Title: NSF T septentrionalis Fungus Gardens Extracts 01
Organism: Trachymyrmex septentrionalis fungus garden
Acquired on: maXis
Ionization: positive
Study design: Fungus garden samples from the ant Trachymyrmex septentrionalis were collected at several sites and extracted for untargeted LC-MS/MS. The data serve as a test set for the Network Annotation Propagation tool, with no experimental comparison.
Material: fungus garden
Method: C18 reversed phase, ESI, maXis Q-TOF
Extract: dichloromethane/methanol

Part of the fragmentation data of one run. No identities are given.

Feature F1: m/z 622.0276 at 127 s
m/z (Th);RA
291.9745;6
352.9372;7
354.9456;7
371.8209;7
392.9506;7
393.9850;5
405.9678;8
415.9830;9
422.8933;7
423.9234;5
449.8459;6
455.9787;13
456.9918;7
476.0486;7
477.9825;22
498.8429;10
540.0041;12
541.0031;7
549.1954;6
558.0098;5
558.0439;5
563.1450;5
622.0282;100

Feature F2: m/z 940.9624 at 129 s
m/z (Th);RA
485.8390;71
545.8517;62
610.6179;40
671.8221;32
676.7308;48
699.6537;62
703.8171;100
728.9135;80
751.9116;39
753.9189;56
758.9457;46
766.7257;58
767.9302;84
779.7036;74
790.8641;46
793.9112;81
915.8376;73

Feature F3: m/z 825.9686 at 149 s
m/z (Th);RA
285.0605;12
292.0875;16
301.0632;10
302.0717;11
335.2210;10
350.8969;9
362.8357;5
386.0711;7
418.7976;15
480.8702;11
497.8406;12
502.8183;11
553.7816;17
555.2739;15
560.9825;12
563.9467;16
566.4294;12
568.9459;16
590.6502;6
604.9489;10
625.8929;10
627.6838;11
630.7912;6
644.9470;9
730.8616;15
750.7504;6
822.0226;10
825.9656;100

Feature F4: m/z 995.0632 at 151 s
m/z (Th);RA
295.1237;20
402.9223;8
518.9911;12
599.9551;9
602.8613;14
644.9510;10
659.8454;9
666.9089;12
676.3772;18
676.9015;18
684.0136;17
699.8239;6
763.5732;17
805.1552;13
821.7776;7
887.9375;9
922.0010;100
923.0164;21
946.9929;7
951.7247;9
991.4294;8

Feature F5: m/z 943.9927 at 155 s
m/z (Th);RA
253.1041;8
279.1017;8
287.0789;11
301.0657;8
302.0701;8
326.0568;9
391.1699;12
489.4796;13
489.5147;10
498.4954;8
542.9630;6
550.7662;10
569.7235;8
574.1060;9
576.8200;6
594.8078;7
654.7344;12
656.8250;8
704.0124;9
747.9131;7
771.8853;7
780.8645;8
786.8369;9
809.0767;6
810.0075;5
816.0817;8
905.7654;6
943.9943;100

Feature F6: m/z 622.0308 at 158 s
m/z (Th);RA
268.1667;13
304.8923;9
309.1517;18
310.9395;11
326.9209;10
331.9574;8
341.9212;4
361.2200;11
379.1060;10
393.9607;8
395.0752;11
406.9561;6
435.9372;11
463.9540;6
474.7868;9
477.9925;18
497.5341;11
526.1410;10
539.9976;17
558.0199;23
566.6126;8
568.7902;4
590.4343;8
596.9260;11
600.8027;5
620.0104;5
622.0297;100

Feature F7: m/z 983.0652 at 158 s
m/z (Th);RA
186.0704;15
302.0752;21
323.0548;10
333.1717;13
426.9717;19
432.9580;10
481.9850;15
482.1775;10
579.9809;10
680.7932;11
699.2581;15
701.1371;9
708.1206;11
715.8646;11
716.4994;14
720.9913;15
738.9319;12
743.0166;11
770.8980;12
776.9452;10
785.9330;11
788.6041;13
788.9583;10
878.9543;13
919.9158;10
922.0037;100
923.0046;36
924.0161;9

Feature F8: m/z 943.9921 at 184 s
m/z (Th);RA
269.9432;11
279.1212;7
350.7737;7
434.0527;6
463.0163;6
486.9339;8
521.9901;9
542.6212;6
548.8286;8
644.0574;8
648.8503;5
706.0316;11
718.2592;10
720.8503;6
727.3987;5
758.1343;5
760.7386;6
770.8696;8
774.1036;7
790.7344;9
801.5618;6
809.9062;6
814.2057;9
839.1307;7
844.3344;8
849.7784;5
855.1657;5
943.9946;100

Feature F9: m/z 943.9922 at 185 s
m/z (Th);RA
219.0983;6
325.2398;6
348.0526;8
350.1313;9
366.0257;7
395.4767;6
399.9636;10
414.8731;6
431.8744;9
521.8666;11
568.9312;5
589.0947;7
650.0886;8
674.7065;8
675.1546;11
682.9706;11
694.8384;9
698.8210;7
698.8983;9
704.6799;7
709.7740;6
734.7280;6
748.3025;6
750.0638;6
857.3944;6
899.5917;9
937.6199;6
943.9913;100

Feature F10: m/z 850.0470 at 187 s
m/z (Th);RA
256.0633;13
293.1766;6
368.8685;7
412.1034;9
438.7813;8
499.0358;8
526.8200;7
528.9216;6
543.9479;7
545.9315;8
547.2166;6
547.9987;6
559.6655;8
578.8926;6
584.6676;7
586.9194;6
600.3413;8
605.3740;10
610.6459;7
614.8273;5
616.2287;10
626.9470;7
645.0263;6
675.9694;8
690.1898;6
808.0061;100
808.0877;7
809.0148;32

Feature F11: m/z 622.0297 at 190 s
m/z (Th);RA
241.1176;8
272.1142;7
307.0432;9
329.2227;8
337.1030;7
351.9637;14
394.0679;5
401.0328;5
415.9199;4
422.8463;6
432.1241;4
446.0156;3
461.7691;5
475.9958;6
493.9899;5
496.3281;7
499.9963;10
512.0051;4
537.9609;3
539.9916;5
541.0059;3
558.0176;7
559.1767;5
619.3193;3
622.0271;100

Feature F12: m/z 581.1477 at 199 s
m/z (Th);RA
230.9972;10
233.1169;8
251.1619;17
252.9513;5
254.9205;9
255.0811;9
287.0551;100
290.0903;8
305.1376;11
309.0198;8
322.8701;7
337.9529;10
338.0975;7
339.9817;17
387.1453;9
387.9846;15
396.1927;7
396.8423;8
396.8825;9
402.8942;14
404.8547;10
413.1612;8
415.9539;12
430.1120;16
447.0814;6
469.0930;10
548.0016;7
571.9926;10

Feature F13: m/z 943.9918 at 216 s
m/z (Th);RA
203.0639;8
260.0820;11
342.2058;9
366.9681;12
492.8279;10
546.8796;7
565.7663;8
568.8825;7
574.6298;12
581.7767;9
586.8494;9
588.8439;10
641.0140;5
653.1221;11
659.4730;12
675.3724;9
678.1462;8
680.8333;9
687.7116;9
725.1375;7
740.1569;10
765.3470;10
768.9917;8
783.2659;5
803.2323;11
854.7623;11
940.6973;6
943.9901;100

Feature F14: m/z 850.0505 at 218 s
m/z (Th);RA
345.0505;6
390.9962;5
410.1257;5
429.2192;5
436.9684;5
466.1757;4
480.8706;5
504.2053;5
520.7940;6
525.0300;7
562.7925;4
576.0403;11
576.8159;6
593.9442;4
594.7507;5
595.0341;6
624.0366;4
640.0382;5
644.1714;7
651.9313;5
658.9212;4
666.0254;5
688.0367;5
799.2099;5
800.5786;4
808.0005;100
809.0099;15
809.9997;6

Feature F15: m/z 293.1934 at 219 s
m/z (Th);RA
189.0475;55
194.0887;36
207.0556;28
207.9190;12
212.0932;25
216.1218;41
219.0937;39
230.1067;100
230.2174;42
234.1100;23
235.0632;25
235.8895;38
246.9760;26
247.1237;32
250.1178;41
257.1237;25
275.1360;47
276.9599;31
291.0350;32

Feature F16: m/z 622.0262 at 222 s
m/z (Th);RA
222.9754;10
283.0860;9
304.0164;11
315.9576;10
328.0675;9
333.1349;13
351.9561;10
363.0040;12
371.9628;12
393.9913;6
410.9625;9
414.9583;8
434.0840;10
471.9562;10
474.8235;12
477.0670;14
481.8751;7
501.0221;9
504.2108;12
513.2507;7
540.0042;32
540.0409;11
558.0176;15
569.0204;9
580.0387;7
582.9420;10
602.9998;9
622.0242;100

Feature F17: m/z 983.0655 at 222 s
m/z (Th);RA
227.1235;12
233.1134;7
318.2052;10
326.0905;5
415.0340;10
478.8790;6
494.1420;9
520.1882;8
526.5126;8
529.8897;5
588.6288;8
591.8366;11
664.9283;5
705.1758;6
746.9432;5
753.0176;7
758.7061;5
779.9719;9
826.2099;7
851.0775;5
922.0164;100
923.0102;20
923.5245;4
929.1400;6

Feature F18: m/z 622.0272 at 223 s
m/z (Th);RA
212.0642;10
279.9837;15
305.9691;13
309.1877;15
355.7412;14
385.1685;10
386.8408;13
414.8360;10
415.9638;18
450.9182;8
451.0645;11
456.9878;10
458.9662;8
466.8754;11
468.9453;7
477.9875;16
494.0115;12
507.1714;17
528.9821;13
538.0024;13
540.0029;27
545.1379;7
555.1426;9
557.3044;7
565.3256;8
578.7594;19
586.4955;9
622.0248;100

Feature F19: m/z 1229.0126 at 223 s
m/z (Th);RA
231.0533;21
308.1010;12
329.1700;14
381.1846;10
493.3494;7
513.0930;8
515.2270;7
563.2805;13
606.4622;18
646.9979;7
657.2037;10
668.1589;6
724.6377;15
792.0035;9
807.1038;8
851.9084;5
859.4031;19
921.9927;7
922.3456;11
943.9895;8
973.5351;12
994.3192;14
1034.6864;7
1045.4863;7
1062.4696;11
1085.1605;6
1147.9424;5
1229.0035;100

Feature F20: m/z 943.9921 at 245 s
m/z (Th);RA
272.9500;10
334.8605;15
383.0942;12
436.9488;8
447.0815;6
461.2689;11
464.9933;9
496.2023;11
498.6924;6
511.1174;10
541.3177;7
542.7643;7
549.2012;10
661.8792;7
674.7322;7
682.4773;8
687.2239;7
700.0986;6
724.0408;6
742.6072;6
749.0168;8
757.2379;6
807.0466;7
829.1657;9
859.2272;9
878.4019;10
932.2220;9
943.9988;100

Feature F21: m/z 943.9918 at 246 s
m/z (Th);RA
207.0638;8
217.0463;8
305.1460;7
331.0896;10
413.2425;7
428.8841;8
566.8455;8
574.0575;7
610.1667;12
621.8952;6
656.5638;8
669.7529;7
687.8972;10
705.1749;10
710.5748;6
731.1921;7
752.7025;6
761.1625;11
776.3247;8
778.7955;8
785.3221;10
842.2836;7
842.9247;9
856.9371;6
861.3546;8
871.9967;6
879.3287;7
943.9884;100

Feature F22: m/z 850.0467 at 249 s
m/z (Th);RA
322.1097;11
356.1783;10
382.1563;8
435.8795;7
450.9555;7
456.9225;7
468.3336;6
480.2191;7
508.9301;11
517.1426;8
572.8376;7
585.1904;6
621.9833;8
630.0511;12
670.2817;13
689.1413;7
744.2158;9
752.0598;7
777.2967;9
807.6216;6
807.9932;100
808.4652;9
808.9431;7
808.9954;12
810.0663;6
826.1542;7
837.5475;7
850.0534;8

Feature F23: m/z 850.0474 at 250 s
m/z (Th);RA
310.0296;7
341.0675;9
342.1573;7
352.9605;9
404.2125;6
407.0371;6
436.1423;10
450.8543;9
468.1706;9
491.0868;8
527.0790;7
547.2253;7
581.9252;9
597.9796;6
634.9454;12
638.5961;8
663.8466;6
664.1566;6
667.1083;11
667.4691;10
691.2475;8
723.4374;7
725.1037;6
767.4820;8
787.0645;9
808.0021;100
808.9997;27
810.0035;6

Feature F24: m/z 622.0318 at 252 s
m/z (Th);RA
186.9686;9
288.0676;7
289.9450;8
317.1105;7
323.1612;6
331.2319;10
350.8154;6
350.9555;9
353.9427;7
370.8655;6
396.9473;10
407.9223;6
411.1982;8
411.3478;9
423.0141;7
434.9699;9
455.9849;9
467.1927;10
478.9264;8
481.1876;6
494.1531;6
519.9941;7
521.1410;8
540.0112;10
558.0024;12
587.3279;7
615.0645;6
622.0346;100

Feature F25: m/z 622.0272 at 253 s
m/z (Th);RA
200.9851;13
203.0200;15
214.0891;11
215.0348;11
291.1521;11
307.9207;16
334.8362;11
334.9353;9
413.0890;11
413.9771;10
416.8846;10
422.9812;16
442.9968;15
451.1210;10
458.9447;17
499.5207;11
515.0842;11
519.0680;10
522.2629;10
536.9796;12
540.0066;18
541.0123;12
558.0102;25
564.0846;13
566.2707;11
577.1191;12
585.2667;12
622.0245;100

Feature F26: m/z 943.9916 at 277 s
m/z (Th);RA
287.0683;10
297.1348;9
317.0099;11
440.9554;8
466.4795;15
490.9881;10
492.7130;9
518.3137;10
577.0956;14
592.7498;10
613.2174;10
620.7721;11
644.9387;10
650.0967;10
676.1458;9
683.0646;10
714.6102;9
730.7090;8
740.6927;9
747.9111;15
754.2109;14
759.9521;11
768.5938;14
776.3667;12
781.0722;15
886.0962;12
908.3443;9
943.9939;100

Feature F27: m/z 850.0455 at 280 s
m/z (Th);RA
262.1452;9
272.0499;10
277.1829;7
302.8481;7
325.2346;8
337.0952;7
395.1780;7
423.2826;7
471.9846;8
479.9789;10
522.7319;10
589.5168;7
619.1561;8
620.7623;8
666.3811;8
670.3296;7
688.7579;7
715.0992;8
716.9132;7
727.0228;10
737.9643;8
744.8804;7
764.9582;6
775.5149;7
786.8990;8
808.0013;100
809.0143;14
810.0388;12

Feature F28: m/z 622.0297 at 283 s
m/z (Th);RA
265.1508;11
287.1479;14
292.0984;13
302.9298;10
333.9894;11
356.8353;13
385.9884;9
401.9609;10
412.8173;9
413.9483;12
416.9542;13
422.4133;15
422.9568;10
445.1789;10
467.3289;9
468.4518;11
468.9029;12
529.0237;13
541.3000;10
553.0352;9
553.5204;12
559.0018;9
567.3301;9
569.9323;9
571.2352;13
602.1155;12
602.2704;10
622.0275;100

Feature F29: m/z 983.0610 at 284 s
m/z (Th);RA
293.1307;7
333.1697;5
414.9334;9
442.3321;6
500.0528;7
527.0256;6
578.7939;5
608.8763;7
624.9063;6
671.4350;7
693.0198;6
695.1688;8
701.7533;8
708.7466;9
718.8218;6
720.2873;7
726.9541;5
738.5700;7
750.6164;5
765.2278;6
783.1721;8
787.9883;6
795.0064;7
859.1141;6
867.8607;10
922.0059;100
923.0060;21
927.8867;6

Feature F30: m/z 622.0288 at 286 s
m/z (Th);RA
209.0805;8
218.9246;11
284.2075;9
313.0983;11
349.3188;11
369.8934;9
378.2037;8
390.9396;12
392.1201;10
393.9630;18
397.0372;9
406.9624;14
415.9736;12
422.1586;8
424.8474;11
431.1274;11
439.0728;17
446.0237;10
470.4207;9
501.1901;10
508.9363;13
540.0064;32
549.0945;10
553.1949;9
581.0016;7
584.9353;13
585.2315;7
622.0350;100

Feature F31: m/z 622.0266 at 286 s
m/z (Th);RA
181.1233;10
246.1500;9
248.9902;8
250.9337;8
259.0669;7
306.9215;10
320.9392;15
351.9620;10
355.2206;9
360.0329;8
379.1559;9
393.9524;7
395.0398;8
414.9605;8
420.8915;14
435.1877;8
448.0866;9
459.0657;12
481.0777;7
483.1864;7
489.1830;8
508.9927;9
517.9196;8
540.0171;10
549.2730;11
558.0106;15
589.2523;10
622.0311;100

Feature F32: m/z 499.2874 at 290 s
m/z (Th);RA
186.1022;12
187.1128;10
213.1084;10
213.1687;17
239.1346;8
240.9463;14
250.9209;12
270.1316;8
272.1520;12
291.1567;8
298.9789;14
302.9120;8
303.0299;9
305.1591;15
315.1954;13
344.0132;8
350.9077;9
379.2543;10
391.7611;10
392.1590;8
434.9942;10
437.1860;11
453.1953;9
454.9349;9
472.9150;13
481.2727;11
483.3179;18
499.2916;100

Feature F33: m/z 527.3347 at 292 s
m/z (Th);RA
239.1316;10
251.1303;10
290.9275;9
319.1168;11
361.0512;9
371.2724;6
375.2121;6
392.8932;6
394.9640;10
397.3136;8
407.9221;8
411.9806;10
412.8026;7
416.0848;8
416.4018;13
416.9293;7
420.8705;5
428.9064;7
433.9393;10
447.2509;10
454.8184;9
455.1788;7
457.0355;5
468.2127;9
469.2125;6
510.8899;7
525.2392;5
527.3301;100

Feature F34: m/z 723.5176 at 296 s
m/z (Th);RA
233.2314;16
295.0261;25
312.7555;14
326.2760;16
380.0586;15
392.0646;13
419.7703;19
446.7271;16
473.0104;13
481.1040;11
487.5692;17
522.9509;11
546.0814;11
549.4830;22
550.4869;17
551.4996;100
552.5103;17
552.5334;19
553.5128;11
566.9052;14
595.0349;14
603.1983;15
604.9645;13
617.4985;19
621.0154;12
622.2780;13
629.3505;16
679.9608;11

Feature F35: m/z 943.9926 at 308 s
m/z (Th);RA
291.1253;13
380.9844;12
391.0636;11
414.2653;13
519.1320;9
575.1941;11
576.7838;16
599.3030;15
632.3367;13
643.2285;12
646.6071;9
654.8730;11
675.7101;12
698.6159;12
700.6948;9
721.6548;10
724.1674;14
725.9481;9
744.6457;10
749.0545;9
795.5007;14
805.1705;10
818.0174;13
828.9058;9
846.9501;10
849.0247;10
906.1111;16
943.9883;100

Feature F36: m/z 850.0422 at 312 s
m/z (Th);RA
287.0959;7
294.7734;8
431.1891;11
433.9442;8
460.2052;9
514.9675;13
515.0042;8
565.3661;12
575.5022;9
579.6696;9
585.0331;9
603.8366;9
613.1754;14
621.1942;7
621.8706;9
644.7757;10
666.8005;12
675.9827;12
676.0782;8
694.7811;12
710.5659;8
764.7454;8
807.9995;100
809.0023;12
812.9452;9
827.8765;8
831.0554;12
847.3613;9

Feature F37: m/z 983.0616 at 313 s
m/z (Th);RA
196.0623;8
222.1225;13
325.1032;7
327.0957;8
400.2097;7
415.0933;6
419.0091;7
435.0835;6
446.1339;6
457.3106;11
488.9989;9
646.1124;8
677.5792;8
681.4489;7
752.7233;9
766.3251;9
775.2042;8
776.8564;8
813.0649;9
839.1256;6
862.1323;8
901.9017;7
922.0180;100
923.0024;16
924.0325;9
945.1505;7
947.4927;6
977.0004;6

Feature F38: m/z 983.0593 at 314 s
m/z (Th);RA
214.8949;17
262.1020;12
304.0891;11
316.9908;15
410.4666;13
464.7690;11
525.0587;15
578.9160;10
614.9006;10
644.1579;10
653.1592;11
689.1982;12
749.9920;14
750.9779;11
800.8051;14
803.8652;12
806.9644;13
815.0956;11
825.1620;13
850.8629;15
886.0281;10
889.9384;13
893.2946;12
922.0130;100
922.1676;12
923.0134;28
925.3390;10
943.9851;18

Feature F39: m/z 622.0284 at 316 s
m/z (Th);RA
227.0647;12
292.0512;16
313.0337;16
319.1959;12
335.9712;12
353.0898;10
382.0387;10
388.9067;22
399.1614;17
428.3535;20
428.9713;12
464.9125;15
477.1049;17
481.0445;19
484.9945;10
490.8734;10
500.3435;12
513.8738;13
522.9603;15
528.7950;15
537.0520;13
539.9950;23
540.5642;11
542.0082;15
563.2100;13
563.2493;10
582.1837;13
622.0250;100

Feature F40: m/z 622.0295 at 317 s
m/z (Th);RA
243.9692;16
248.8189;8
265.1006;8
299.1273;7
306.9476;12
314.8743;9
337.1966;8
348.9744;7
352.0898;10
356.9441;9
359.0060;14
379.0159;6
393.9658;8
433.1107;7
444.9150;9
465.0787;8
471.0201;9
497.0939;9
502.2099;7
522.6942;5
529.1759;4
539.9953;11
540.1747;8
578.7309;6
586.1288;9
589.9300;5
618.2682;10
622.0287;100

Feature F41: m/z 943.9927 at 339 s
m/z (Th);RA
185.0160;11
322.9434;10
339.2234;11
408.0020;9
468.1171;9
499.2849;10
506.8129;12
556.1191;10
556.3446;9
559.1937;14
579.1117;9
600.8495;10
638.7704;9
640.9037;9
645.4930;12
659.2016;9
670.8638;10
683.6478;13
708.9550;13
716.7075;13
727.4486;11
754.8594;9
801.9476;11
804.9471;9
845.4350;11
905.3112;13
923.0352;10
943.9882;100

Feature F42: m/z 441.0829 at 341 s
m/z (Th);RA
173.1289;10
202.0838;10
222.0128;13
246.8793;13
258.1885;13
273.0736;8
282.8135;8
294.9854;9
295.9902;13
313.0108;8
323.0467;13
331.0188;12
338.9466;15
340.0222;11
340.9758;10
343.0116;9
344.9989;9
349.0204;25
361.0223;100
363.0210;10
367.3171;9
378.0918;12
379.0295;79
379.2990;9
380.0305;10
381.0337;18
399.0381;8
399.7960;12

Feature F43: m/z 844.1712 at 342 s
m/z (Th);RA
225.1491;5
249.1928;5
295.0591;5
315.0795;5
338.9374;5
355.0830;22
356.0962;7
415.1163;7
456.3360;5
457.1359;4
460.1059;4
501.2107;5
539.1460;7
561.1335;100
562.1404;14
562.2079;4
598.0237;6
642.8100;5
661.1619;4
697.0712;5
699.7747;5
703.1831;5
706.9360;7
723.0215;5
805.7803;5
841.3551;4

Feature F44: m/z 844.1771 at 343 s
m/z (Th);RA
229.0468;20
331.1249;23
334.9679;31
355.0844;72
377.2809;25
468.9951;23
471.7474;25
501.1143;34
561.1306;100
562.1309;36
572.8095;28
584.1682;18
591.2734;24
595.3565;17
624.7781;27
628.0777;17
630.8378;24
666.9586;19
667.0534;27
711.1406;23
715.5755;20
722.9407;24
727.9391;25
730.9743;23
734.3278;27
786.9155;17
836.9922;20
841.3407;22

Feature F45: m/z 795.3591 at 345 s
m/z (Th);RA
190.0562;12
241.1028;8
243.9316;7
285.1727;10
351.2126;8
387.1970;9
388.1928;14
409.1776;100
409.7369;7
410.1720;20
411.2189;12
413.3371;11
476.8525;10
479.1298;9
481.7355;13
540.6348;8
557.8465;11
580.9999;8
627.0598;8
646.9902;11
663.1461;12
675.9329;9
679.0139;11
683.0659;8
696.8240;7
710.9977;7
726.4860;12
755.0237;11

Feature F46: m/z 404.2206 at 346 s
m/z (Th);RA
175.0191;6
200.9970;5
207.8988;11
221.0343;10
227.0390;8
231.0703;6
263.0935;5
267.0576;7
275.0693;8
312.1921;6
322.9551;8
331.1288;100
331.2119;8
332.1326;13
343.2005;5
351.4107;6
364.8392;7
387.1977;18

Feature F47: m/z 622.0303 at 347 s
m/z (Th);RA
185.1314;8
199.1095;9
200.1167;7
259.1373;9
305.0204;9
315.9858;9
322.9616;5
332.8813;8
335.0300;6
345.2245;6
363.0248;12
412.9307;7
416.9515;7
417.0073;12
442.3270;6
445.9494;5
452.1775;6
467.9023;11
469.0278;8
480.9766;10
495.9885;12
540.0088;19
558.0113;7
560.9617;8
571.0236;6
596.8940;6
619.3658;9
622.0298;100

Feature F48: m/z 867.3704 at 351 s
m/z (Th);RA
179.0725;8
216.9558;8
256.0521;12
307.2503;7
316.9168;11
401.8216;12
405.0556;9
437.1901;18
451.2271;7
453.1693;100
454.1713;32
455.1717;15
456.1703;16
457.8630;10
473.1623;9
475.3042;9
542.4079;10
565.0281;10
598.5085;10
644.8904;10
651.0940;8
653.5639;16
686.2660;11
694.4699;14
763.3802;9
795.1113;8
795.2785;8
815.1360;7

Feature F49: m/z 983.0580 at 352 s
m/z (Th);RA
280.0467;7
315.9081;17
355.0847;11
357.0584;11
390.8790;15
405.0026;8
422.8450;10
438.1910;9
448.7725;14
454.1840;11
471.1560;8
477.1126;11
622.3922;9
653.0153;9
694.9653;8
699.7451;8
706.1437;8
734.8959;8
744.7963;9
778.9387;10
790.9612;10
793.0839;15
858.4709;9
861.3904;8
887.0290;13
921.9159;8
922.0084;100
923.0265;21

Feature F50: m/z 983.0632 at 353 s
m/z (Th);RA
210.9465;12
224.0377;14
251.1347;15
334.4033;22
380.9808;12
415.2216;12
429.9332;16
467.0026;12
503.4916;11
544.1728;12
600.9272;13
610.2377;12
622.1022;15
650.6359;12
671.7476;11
694.3078;11
699.2911;13
709.1349;16
726.0793;12
748.2659;14
801.0012;12
818.0008;14
855.3367;12
865.9971;11
892.4244;12
919.6795;15
922.0190;100
924.0317;13

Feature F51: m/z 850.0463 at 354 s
m/z (Th);RA
273.1956;10
299.9689;12
417.0287;11
437.1917;45
438.1908;26
439.2044;11
449.0833;13
472.0729;9
480.7604;11
487.9963;10
491.9552;12
513.1323;9
527.4092;10
540.8625;10
577.1992;10
578.2722;10
592.0986;9
638.2731;12
775.1963;10
786.9478;10
788.4802;10
794.9705;12
795.4409;10
808.0075;100
809.0005;38
827.0501;10
830.5063;10
848.4208;15
